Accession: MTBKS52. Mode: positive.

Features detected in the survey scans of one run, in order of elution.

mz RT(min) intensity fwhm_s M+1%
520.441 16.13 3.4e1 15 -
675.592 16.13 3.2e1 12 -
140.992 16.13 3.0e1 3 -
102.133 16.13 2.6e1 14 -
727.630 16.13 2.0e1 6 -
638.599 16.13 5.8e1 8 -
672.588 16.13 4.8e1 9 -
512.480 16.13 4.5e1 4 -
626.595 16.13 3.1e1 4 -
506.425 16.13 3.0e1 4 -
141.981 16.13 2.8e1 4 -
656.365 16.13 1.5e1 4 -
723.689 16.13 1.3e1 5 -
618.545 16.14 7.8e1 4 -
554.525 16.14 7.0e1 10 -
534.461 16.14 4.3e1 4 -
718.648 16.14 3.7e1 3 -
665.626 16.14 3.6e1 4 -
654.537 16.14 2.9e1 4 -
714.626 16.14 2.9e1 7 -
514.498 16.14 2.6e1 6 -
591.515 16.15 5.3e1 5 -
579.520 16.15 5.1e1 18 -
629.531 16.15 3.7e1 6 -
663.608 16.15 3.1e1 3 -
716.648 16.15 3.0e1 6 -
393.273 16.15 1.5e1 4 -
603.514 16.16 3.9e1 10 -
682.588 16.16 3.2e1 8 -
545.429 16.16 2.2e1 5 -
646.574 16.17 7.0e1 5 57
664.624 16.17 4.9e1 4 -
609.559 16.17 4.8e1 13 -
704.628 16.17 3.2e1 4 -
651.608 16.17 3.1e1 8 -
254.242 16.17 2.7e1 3 -
158.964 16.17 2.3e1 3 -
480.402 16.17 1.8e1 6 -
171.146 16.17 1.3e1 9 -
636.589 16.18 7.3e1 16 -
358.293 16.18 4.7e1 3 -
574.485 16.18 4.6e1 3 -
661.589 16.18 4.0e1 6 -
615.355 16.18 3.1e1 6 -
671.574 16.18 2.9e1 8 -
113.021 16.18 1.9e1 7 -
650.596 16.19 6.3e1 10 -
702.627 16.19 3.8e1 9 -
598.560 16.19 3.8e1 5 -
626.607 16.19 2.3e1 8 -
529.382 16.19 1.9e1 4 -
748.687 16.19 1.8e1 4 -
186.147 16.19 1.5e1 4 -
538.488 16.19 6.9e1 7 -
649.579 16.19 4.3e1 2 -
273.152 16.19 3.1e1 6 -
182.189 16.19 2.5e1 4 -
685.575 16.19 2.2e1 6 -
504.409 16.19 2.1e1 4 -
511.472 16.19 2.0e1 9 -
144.983 16.20 6.6e1 25 -
645.558 16.20 3.6e1 19 -
629.517 16.20 3.4e1 4 -
265.957 16.20 3.2e1 7 -
602.368 16.20 2.7e1 6 -
482.436 16.20 2.3e1 6 -
112.523 16.20 1.8e1 4 -
567.369 16.21 7.1e1 5 -
662.600 16.21 6.7e1 6 -
582.549 16.21 6.6e1 8 -
630.549 16.21 6.5e1 3 -
674.594 16.21 5.9e1 24 -
607.549 16.21 5.6e1 8 -
546.456 16.21 3.4e1 4 -
468.418 16.21 1.8e1 11 -
715.592 16.21 1.5e1 3 -
590.514 16.22 7.7e1 20 58
596.558 16.22 6.9e1 9 -
584.368 16.22 4.5e1 6 -
570.547 16.22 3.5e1 6 -
572.461 16.22 3.2e1 5 -
698.595 16.22 2.5e1 8 -
670.566 16.22 2.5e1 3 -
562.323 16.22 2.1e1 4 -
602.514 16.23 5.7e1 16 -
633.548 16.23 4.1e1 10 -
811.430 16.23 3.5e1 7 -
508.442 16.23 3.4e1 7 -
229.131 16.23 2.9e1 5 -
215.123 16.23 2.3e1 6 -
676.614 16.24 5.9e1 4 -
658.564 16.24 4.7e1 9 -
656.547 16.24 4.1e1 4 -
589.500 16.24 3.5e1 7 -
556.545 16.24 2.9e1 4 -
573.471 16.24 2.9e1 5 -
555.526 16.24 2.3e1 5 -
533.433 16.24 1.7e1 10 -
550.492 16.24 6.3e1 3 52
646.568 16.24 6.3e1 4 -
